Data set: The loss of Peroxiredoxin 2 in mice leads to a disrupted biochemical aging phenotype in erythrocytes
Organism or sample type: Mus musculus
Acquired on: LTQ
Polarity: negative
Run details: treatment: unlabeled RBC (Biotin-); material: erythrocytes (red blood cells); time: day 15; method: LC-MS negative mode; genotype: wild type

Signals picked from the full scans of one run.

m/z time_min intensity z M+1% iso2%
364.9 0.54 2.6e4 1 18 -
265.0 0.55 5.0e5 1 4 -
132.1 0.55 1.1e5 - - -
530.8 0.55 5.5e4 1 9 5
339.0 0.56 2.8e4 - - -
450.8 0.57 3.1e4 - - -
185.0 0.57 1.4e5 1 6 -
167.1 0.57 2.3e4 - - -
191.1 0.57 2.3e4 - - -
106.3 0.57 1.6e4 - - -
362.8 0.59 4.8e4 1 8 -
283.0 0.59 3.4e4 - - -
380.7 0.59 2.8e4 - - -
460.5 0.59 2.0e4 - - -
478.5 0.59 1.7e4 - - -
171.1 0.60 5.3e4 1 8 -
169.0 0.60 2.8e4 - - -
269.0 0.60 2.7e4 - - -
684.3 0.60 1.7e4 - - -
195.0 0.61 4.1e5 - - -
292.9 0.61 2.3e5 1 1 -
390.6 0.61 2.2e5 - - -
488.5 0.61 1.4e5 - - -
143.0 0.61 1.4e5 1 4 -
586.4 0.61 6.1e4 - - -
252.6 0.61 2.6e4 - - -
366.9 0.61 2.6e4 - - -
603.6 0.61 2.5e4 1 16 -
130.1 0.61 2.4e4 - - -
117.1 0.61 1.8e4 1 16 -
506.0 0.62 2.9e4 1 14 -
305.0 0.63 7.7e4 1 29 -
708.9 0.63 6.7e4 1 28 11
146.1 0.63 4.5e4 - - -
132.1 0.63 4.3e4 - - -
611.2 0.64 9.7e4 - - -
207.0 0.64 3.4e4 - - -
244.0 0.64 2.2e4 - - -
230.0 0.64 2.1e4 - - -
133.0 0.64 3.0e5 - - -
195.9 0.65 7.3e4 1 21 -
193.7 0.65 6.0e4 - - -
460.3 0.65 5.0e4 - - -
464.4 0.65 3.8e4 - - -
181.9 0.65 3.3e4 - - -
461.6 0.65 3.2e4 - - -
302.8 0.65 2.9e4 1 29 -
141.1 0.65 2.4e4 - - -
168.0 0.65 2.0e4 - - -
513.4 0.65 2.0e4 - - -
462.5 0.66 6.2e4 - - -
197.8 0.66 3.0e4 - - -
565.1 0.66 2.0e4 - - -
99.2 0.67 2.0e5 1 5 -
214.9 0.67 4.5e4 - - -
201.0 0.67 4.1e4 - - -
119.0 0.67 1.5e5 - - -
121.0 0.67 6.0e4 - - -
633.2 0.67 4.9e4 - - -
252.6 0.67 4.0e4 - - -
398.5 0.67 3.0e4 - - -
109.0 0.67 2.6e4 - - -
408.5 0.67 2.5e4 - - -
286.9 0.67 2.2e4 - - -
234.9 0.67 2.1e4 - - -
225.0 0.67 2.1e4 - - -
624.7 0.67 2.0e4 - - -
227.0 0.67 1.7e4 - - -
332.8 0.67 1.7e4 - - -
684.5 0.67 1.7e4 - - -
305.2 0.68 1.8e5 - - -
250.8 0.68 7.7e4 - - -
450.3 0.68 5.7e4 - - -
219.0 0.68 3.9e4 - - -
549.7 0.68 3.6e4 - - -
634.3 0.68 3.4e4 - - -
440.6 0.68 3.3e4 1 47 -
428.5 0.68 3.3e4 - - -
500.6 0.68 3.3e4 1 47 -
465.9 0.68 3.0e4 - - -
534.5 0.68 2.9e4 - - -
312.7 0.68 2.8e4 - - -
516.6 0.68 2.8e4 - - -
418.6 0.68 2.8e4 - - -
614.7 0.68 2.7e4 - - -
430.6 0.68 2.6e4 - - -
412.8 0.68 2.6e4 - - -
484.5 0.68 2.5e4 - - -
427.7 0.68 2.5e4 - - -
693.6 0.68 2.5e4 - - -
530.4 0.68 2.5e4 - - -
412.0 0.68 2.5e4 - - -
538.8 0.68 2.5e4 - - -
414.6 0.68 2.4e4 - - -
340.7 0.68 2.4e4 - - -
613.4 0.68 2.4e4 - - -
503.8 0.68 2.4e4 - - -
495.8 0.68 2.3e4 - - -
650.2 0.68 2.3e4 - - -
554.8 0.68 2.3e4 - - -
458.5 0.68 2.3e4 - - -
604.7 0.68 2.3e4 - - -
400.7 0.68 2.3e4 - - -
676.6 0.68 2.2e4 - - -
646.5 0.68 2.2e4 - - -
451.6 0.68 2.1e4 - - -
517.7 0.68 2.1e4 - - -
665.8 0.68 2.1e4 1 48 -
492.7 0.68 2.1e4 - - -
527.9 0.68 2.1e4 - - -
489.4 0.68 2.0e4 - - -
561.7 0.68 2.0e4 - - -
622.4 0.68 2.0e4 - - -
529.5 0.68 1.9e4 - - -
658.4 0.68 1.9e4 - - -
474.7 0.68 1.9e4 - - -
607.4 0.68 1.9e4 - - -
352.5 0.68 1.9e4 - - -
718.3 0.68 1.9e4 - - -
522.0 0.68 1.9e4 - - -
420.7 0.68 1.9e4 - - -
629.6 0.68 1.8e4 - - -
221.0 0.68 1.8e4 - - -
241.0 0.68 1.8e4 - - -
480.5 0.68 1.8e4 - - -
370.5 0.68 1.8e4 - - -
564.7 0.68 1.8e4 - - -
514.3 0.68 1.8e4 - - -
596.1 0.68 1.8e4 - - -
476.7 0.68 1.7e4 - - -
645.6 0.68 1.7e4 - - -
547.8 0.68 1.7e4 - - -
536.3 0.68 1.7e4 - - -
701.5 0.68 1.7e4 1 69 -
539.7 0.68 1.7e4 - - -
479.7 0.68 1.7e4 - - -
687.0 0.68 1.6e4 - - -
677.4 0.68 1.6e4 - - -
365.9 0.68 1.6e4 - - -
683.6 0.68 1.5e4 - - -
330.8 0.68 1.5e4 - - -
681.7 0.68 1.5e4 - - -
519.8 0.68 1.5e4 - - -
145.0 0.69 5.3e5 - - -
161.0 0.69 2.8e5 1 4 12
228.8 0.69 2.0e5 - - -
244.9 0.69 1.9e5 1 10 12
266.8 0.69 9.5e4 - - -
366.6 0.69 8.9e4 1 14 24
328.7 0.69 8.8e4 - - -
344.6 0.69 8.7e4 1 22 22
260.8 0.69 8.0e4 - - -
434.6 0.69 4.9e4 1 22 -
334.6 0.69 4.6e4 1 20 -
129.1 0.69 4.6e4 - - -
472.4 0.69 4.5e4 1 46 -
456.6 0.69 4.3e4 1 25 -
388.7 0.69 4.1e4 - - -
596.7 0.69 3.7e4 1 43 25
488.5 0.69 3.5e4 - - -
618.3 0.69 3.3e4 - - -
517.1 0.69 3.3e4 - - -
612.3 0.69 3.2e4 - - -
522.7 0.69 3.1e4 - - -
566.0 0.69 3.0e4 - - -
382.6 0.69 3.0e4 - - -
344.0 0.69 3.0e4 - - -
282.8 0.69 3.0e4 - - -
360.7 0.69 3.0e4 - - -
442.7 0.69 2.8e4 1 42 -
572.5 0.69 2.8e4 - - -
558.0 0.69 2.8e4 - - -
448.8 0.69 2.8e4 - - -
468.5 0.69 2.7e4 - - -
416.9 0.69 2.6e4 - - -
256.7 0.69 2.5e4 - - -
404.7 0.69 2.5e4 - - -
487.4 0.69 2.4e4 - - -
660.9 0.69 2.4e4 - - -
550.6 0.69 2.4e4 - - -
509.5 0.69 2.4e4 - - -
478.8 0.69 2.4e4 - - -
675.7 0.69 2.3e4 - - -
573.9 0.69 2.3e4 - - -
452.5 0.69 2.3e4 - - -
649.3 0.69 2.3e4 - - -
519.2 0.69 2.2e4 - - -
356.7 0.69 2.2e4 - - -
551.7 0.69 2.2e4 - - -
524.0 0.69 2.2e4 - - -
600.7 0.69 2.2e4 - - -
447.9 0.69 2.2e4 - - -
620.5 0.69 2.2e4 - - -
671.4 0.69 2.2e4 - - -
653.4 0.69 2.2e4 - - -
511.4 0.69 2.1e4 - - -
590.6 0.69 2.1e4 - - -
689.5 0.69 2.1e4 - - -
878.3 0.69 2.1e4 1 73 -
657.4 0.69 2.1e4 - - -
